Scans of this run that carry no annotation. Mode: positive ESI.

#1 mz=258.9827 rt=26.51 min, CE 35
241.206, 10%
217.882, 100%

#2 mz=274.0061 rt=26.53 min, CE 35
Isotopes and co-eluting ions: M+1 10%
259.122, 7%
258.201, 7%
257.307, 20%
256.260, 56%
250.798, 16%
246.145, 12%
245.198, 14%
242.146, 7%
236.972, 11%
232.970, 100%
228.051, 24%
185.080, 11%
177.136, 16%
164.894, 8%
161.026, 5%

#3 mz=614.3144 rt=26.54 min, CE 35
611.170, 51%
600.992, 33%
599.057, 64%
596.530, 100%
593.863, 28%
584.790, 59%
577.872, 94%
571.969, 96%
568.887, 63%
552.759, 30%
526.279, 96%
487.060, 96%
455.263, 22%
402.149, 37%
375.450, 46%
315.783, 18%
265.170, 19%

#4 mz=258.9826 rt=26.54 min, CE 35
241.228, 7%
240.271, 6%
217.884, 100%

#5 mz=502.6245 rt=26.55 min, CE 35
487.941, 8%
484.996, 51%
483.959, 17%
479.867, 27%
461.848, 20%
458.560, 84%
457.360, 49%
445.758, 34%
440.069, 16%
432.678, 23%
430.058, 10%
412.115, 17%
404.248, 23%
393.368, 100%
359.056, 26%
351.103, 9%
314.817, 27%
306.039, 8%

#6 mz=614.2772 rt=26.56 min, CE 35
605.603, 17%
602.130, 26%
597.615, 8%
596.187, 66%
595.363, 53%
589.817, 7%
587.044, 8%
586.048, 11%
575.099, 15%
573.791, 100%
572.876, 16%
568.390, 11%
567.749, 30%
543.809, 15%
521.423, 14%
480.690, 8%
404.212, 16%
301.213, 14%

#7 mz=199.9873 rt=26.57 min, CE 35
158.877, 100%

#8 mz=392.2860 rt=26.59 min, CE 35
383.472, 10%
379.950, 5%
375.181, 13%
374.140, 14%
364.829, 12%
355.700, 10%
350.917, 16%
347.184, 10%
345.953, 25%
325.088, 7%
280.312, 12%
279.711, 27%
274.068, 7%
260.213, 9%
168.029, 19%
167.106, 5%
149.977, 33%
149.053, 100%

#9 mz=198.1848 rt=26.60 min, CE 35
180.045, 42%
156.950, 45%
128.129, 24%
121.082, 62%
119.900, 24%
114.067, 39%
111.063, 28%
107.073, 52%
106.081, 39%
105.017, 34%
100.067, 36%
97.043, 100%
94.953, 53%
92.997, 35%
86.096, 25%
82.979, 95%
80.929, 44%
68.932, 48%

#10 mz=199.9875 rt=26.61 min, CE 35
158.873, 100%

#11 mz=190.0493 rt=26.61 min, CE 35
175.028, 5%
172.943, 4%
171.930, 100%
162.094, 5%
149.001, 67%

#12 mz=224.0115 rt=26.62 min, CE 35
209.003, 16%
207.999, 32%
206.983, 46%
206.128, 17%
205.129, 10%
200.914, 22%
182.966, 100%
182.006, 5%
178.142, 6%
164.933, 5%
152.999, 26%
152.010, 18%
138.018, 6%

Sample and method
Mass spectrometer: LTQ-FT (Thermo Fisher Scientific)
Sample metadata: blank injection
Title: LC-MS analysis of parsley
Repository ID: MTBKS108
